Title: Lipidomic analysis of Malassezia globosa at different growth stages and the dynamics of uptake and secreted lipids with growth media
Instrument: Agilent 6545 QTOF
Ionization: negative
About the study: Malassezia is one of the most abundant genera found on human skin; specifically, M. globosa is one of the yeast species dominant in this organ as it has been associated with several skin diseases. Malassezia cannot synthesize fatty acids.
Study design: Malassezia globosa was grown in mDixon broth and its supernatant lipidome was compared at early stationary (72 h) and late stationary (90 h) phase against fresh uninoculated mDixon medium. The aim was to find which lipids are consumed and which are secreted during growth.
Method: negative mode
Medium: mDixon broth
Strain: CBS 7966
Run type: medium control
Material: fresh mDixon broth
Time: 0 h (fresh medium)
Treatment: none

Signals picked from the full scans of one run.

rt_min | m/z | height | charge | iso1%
29.39 | 146.962 | 1.4e3 | - | -
29.42 | 207.009 | 1.1e3 | - | -
29.43 | 157.872 | 1.3e3 | - | -
29.43 | 161.004 | 1.4e3 | - | -
29.44 | 134.877 | 1.0e3 | - | -
29.44 | 225.016 | 1.1e3 | - | -
29.49 | 180.012 | 1.2e3 | - | -
29.53 | 121.041 | 1.0e3 | - | -
29.55 | 158.012 | 2.3e3 | - | -
29.55 | 116.026 | 1.0e3 | - | -
29.56 | 221.024 | 1.4e3 | - | -
29.56 | 134.877 | 1.1e3 | - | -
29.58 | 161.004 | 1.3e3 | - | -
29.58 | 223.021 | 1.2e3 | - | -
29.59 | 155.874 | 1.5e3 | - | -
29.59 | 109.041 | 1.6e3 | - | -
29.64 | 284.268 | 1.2e3 | - | -
29.67 | 204.016 | 1.3e3 | - | -
29.67 | 223.022 | 1.3e3 | - | -
29.71 | 104.997 | 1.4e3 | - | -
29.77 | 134.877 | 1.0e3 | - | -
29.77 | 223.020 | 1.4e3 | - | -
29.78 | 116.026 | 1.4e3 | - | -
29.79 | 152.019 | 1.4e3 | - | -
29.79 | 127.897 | 1.0e3 | - | -
29.87 | 177.017 | 2.0e3 | - | -
29.90 | 206.014 | 1.0e3 | - | -
29.91 | 109.041 | 1.6e3 | - | -
29.92 | 114.936 | 1.3e3 | - | -
29.94 | 111.004 | 1.1e3 | - | -
30.03 | 207.010 | 1.1e3 | - | -
30.06 | 165.906 | 1.1e3 | - | -
30.07 | 206.014 | 9.6e2 | - | -
30.14 | 174.828 | 1.1e3 | - | -
30.16 | 207.010 | 1.0e3 | - | -
30.18 | 157.872 | 1.2e3 | - | -
30.25 | 107.025 | 1.9e3 | - | -
30.25 | 176.020 | 1.8e3 | - | -
30.25 | 197.808 | 1.1e3 | - | -
30.25 | 181.010 | 9.9e2 | - | -
30.26 | 109.040 | 1.6e3 | - | -
30.26 | 221.800 | 1.6e3 | - | -
30.27 | 180.923 | 1.1e3 | - | -
30.30 | 219.030 | 1.0e3 | - | -
30.30 | 146.962 | 1.0e3 | - | -
30.34 | 175.023 | 1.4e3 | - | -
30.36 | 178.016 | 1.5e3 | - | -
30.37 | 158.012 | 2.0e3 | - | -
30.37 | 174.956 | 1.4e3 | - | -
30.37 | 146.964 | 1.4e3 | - | -
30.40 | 127.897 | 1.1e3 | - | -
30.57 | 174.828 | 1.3e3 | - | -
30.59 | 205.014 | 1.7e3 | - | -
30.59 | 219.031 | 9.9e2 | - | -
30.62 | 955.971 | 1.9e3 | - | -
30.63 | 207.009 | 1.1e3 | - | -
30.64 | 176.019 | 1.3e3 | - | -
30.70 | 119.025 | 1.0e3 | - | -
30.71 | 155.874 | 1.6e3 | - | -
30.74 | 134.877 | 9.7e2 | - | -
30.76 | 180.923 | 1.2e3 | - | -
30.81 | 106.041 | 1.0e3 | - | -
30.85 | 202.019 | 1.4e3 | - | -
30.90 | 223.021 | 1.0e3 | - | -
30.94 | 107.025 | 2.0e3 | - | -
